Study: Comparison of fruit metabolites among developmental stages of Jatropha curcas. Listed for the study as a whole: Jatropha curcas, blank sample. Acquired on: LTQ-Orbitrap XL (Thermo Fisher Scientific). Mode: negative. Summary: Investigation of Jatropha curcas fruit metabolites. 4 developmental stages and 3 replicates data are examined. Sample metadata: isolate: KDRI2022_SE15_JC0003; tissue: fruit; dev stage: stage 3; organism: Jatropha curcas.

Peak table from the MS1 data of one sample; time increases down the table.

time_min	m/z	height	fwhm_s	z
37.87	542.248	6.7e4	10	-
37.90	277.216	4.8e5	10	1
37.90	694.230	1.1e5	12	-
37.90	199.091	8.1e4	81	-
37.95	411.097	8.1e4	183	-
37.98	311.222	1.4e5	14	-
38.01	461.217	7.3e4	12	-
38.04	225.057	7.7e4	11	-
38.07	444.971	2.0e5	14	-
38.07	384.078	1.2e5	194	-
38.07	179.059	1.2e5	14	-
38.07	380.975	9.6e4	18	-
38.07	209.055	9.3e4	198	-
38.07	439.934	9.3e4	196	-
38.07	951.072	8.8e4	70	-
38.10	835.352	1.1e5	79	-
38.10	239.128	8.1e4	9	-
38.10	387.113	6.6e4	111	-
38.13	179.058	8.7e4	18	-
38.16	729.253	1.2e5	14	1
38.19	438.930	5.6e5	497	-
38.19	441.930	1.6e5	47	-
38.19	266.964	1.1e5	30	-
38.22	431.219	2.8e5	21	1
38.25	152.996	1.3e5	21	-
38.36	309.206	3.8e5	12	1
38.45	443.928	7.8e4	40	-
38.48	660.396	2.7e5	468	-
38.48	449.266	8.9e4	44	-
38.48	225.057	8.0e4	28	-
38.54	877.330	1.5e5	210	-
38.57	713.349	1.3e5	9	-
38.60	1026.482	1.8e5	10	1
38.60	677.373	1.5e5	10	-
38.60	897.342	9.4e4	14	-
38.60	1148.693	7.3e4	105	-
38.60	899.339	7.2e4	7	-
38.63	225.065	1.4e5	7	-
38.66	625.297	9.6e4	35	1
38.66	1271.651	7.4e4	7	-
38.69	794.343	9.9e4	33	-
38.72	277.217	2.0e5	28	-
38.72	1423.599	1.8e5	12	1
38.72	593.287	1.2e5	7	-
38.72	661.258	6.6e4	15	-
38.74	1187.551	1.7e5	10	1
38.74	179.052	6.9e4	37	-
38.77	505.279	1.5e5	14	1
38.80	133.014	1.5e5	158	-
38.80	225.056	6.9e4	28	-
38.86	239.128	1.1e5	12	-
38.92	311.222	1.8e5	11	-
38.95	715.220	6.9e4	28	-
39.00	199.092	7.1e4	31	-
39.03	1146.687	5.1e5	562	-
39.03	225.065	1.4e5	12	-
39.06	488.277	9.6e4	12	-
39.09	208.063	2.0e5	565	-
39.12	293.175	1.8e5	11	-
39.15	339.199	3.5e5	71	-
39.15	569.073	2.4e5	466	-
39.15	1319.647	2.3e5	567	-
39.15	444.921	9.0e4	32	-
39.18	570.067	5.8e5	724	-
39.21	533.295	7.5e4	11	-
39.24	1145.683	7.3e5	560	-
39.24	416.089	1.1e5	99	-
39.24	340.202	7.5e4	41	-
39.27	311.222	1.7e5	12	1
39.27	518.251	9.6e4	12	1
39.27	179.059	8.3e4	14	-
39.36	723.379	4.3e5	11	1
39.51	658.315	1.3e5	11	-
39.51	345.183	7.4e4	7	-
39.53	531.172	7.1e4	14	-
39.56	311.222	1.4e5	16	-
39.68	225.057	7.1e4	28	-
39.83	593.271	4.5e5	41	1
39.83	179.059	7.3e4	9	-
39.86	533.295	7.9e4	9	-
39.98	486.284	1.7e5	34	-
40.01	179.058	9.3e4	14	-
40.07	485.281	5.5e5	41	-
40.07	405.267	9.4e4	32	-
40.16	1082.507	7.0e5	13	1
40.16	925.534	4.8e5	13	1
40.16	1296.782	7.2e4	13	1
40.25	832.504	1.9e5	18	-
40.25	566.345	1.4e5	35	-
40.28	311.222	1.3e5	13	-
40.31	1002.481	1.4e5	11	1
40.31	653.373	9.9e4	9	-
40.31	873.342	8.5e4	9	-
40.34	502.292	3.2e5	33	-
40.34	689.350	7.1e4	11	-
40.42	327.217	7.5e4	23	-
40.48	825.386	4.3e5	12	1
40.48	656.340	3.6e5	14	1
40.48	696.245	1.8e5	10	1
40.48	1090.671	7.8e4	12	1
